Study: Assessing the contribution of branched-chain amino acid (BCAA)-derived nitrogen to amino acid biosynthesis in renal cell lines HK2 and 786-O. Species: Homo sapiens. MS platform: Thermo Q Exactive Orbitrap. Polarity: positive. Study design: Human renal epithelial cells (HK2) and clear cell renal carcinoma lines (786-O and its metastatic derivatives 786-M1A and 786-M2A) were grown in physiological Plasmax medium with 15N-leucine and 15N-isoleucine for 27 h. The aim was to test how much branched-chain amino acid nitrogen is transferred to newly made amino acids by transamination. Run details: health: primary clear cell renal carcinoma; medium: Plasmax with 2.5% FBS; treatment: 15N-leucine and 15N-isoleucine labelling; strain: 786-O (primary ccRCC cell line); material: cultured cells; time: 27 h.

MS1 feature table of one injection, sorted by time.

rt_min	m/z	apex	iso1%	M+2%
9.01	648.060	1.8e5	-	-
9.01	212.110	1.6e5	-	-
9.01	189.123	1.2e5	-	-
9.01	626.079	9.2e4	-	-
9.01	184.073	8.7e4	-	-
9.03	195.087	6.4e5	-	-
9.03	350.112	6.2e5	18	-
9.03	315.157	6.1e5	18	-
9.03	115.094	2.5e5	-	-
9.03	189.030	2.5e5	-	-
9.03	127.019	2.1e5	-	-
9.03	246.021	2.1e5	-	-
9.03	400.243	1.9e5	-	-
9.03	376.050	1.7e5	-	-
9.03	692.023	1.1e5	-	-
9.03	159.065	1.1e5	-	-
9.03	149.999	8.7e4	-	-
9.05	420.014	3.9e5	-	-
9.05	212.105	3.7e5	-	-
9.05	212.103	3.4e5	-	-
9.05	125.107	2.1e5	-	-
9.05	117.067	1.9e5	-	-
9.05	273.017	1.5e5	-	-
9.05	501.064	1.4e5	-	-
9.05	212.123	1.2e5	-	-
9.05	117.074	1.1e5	-	-
9.05	609.119	1.0e5	-	-
9.05	168.068	1.0e5	-	-
9.05	304.299	9.2e4	-	-
9.05	158.173	8.6e4	-	-
9.05	348.027	8.6e4	-	-
9.07	106.086	5.8e5	-	-
9.07	126.026	3.2e5	-	-
9.07	177.069	2.4e5	-	-
9.07	570.177	2.3e5	-	-
9.07	421.598	1.0e5	-	-
9.07	401.194	1.0e5	-	-
9.07	176.091	9.3e4	-	-
9.07	212.009	9.1e4	-	-
9.07	126.029	9.0e4	-	-
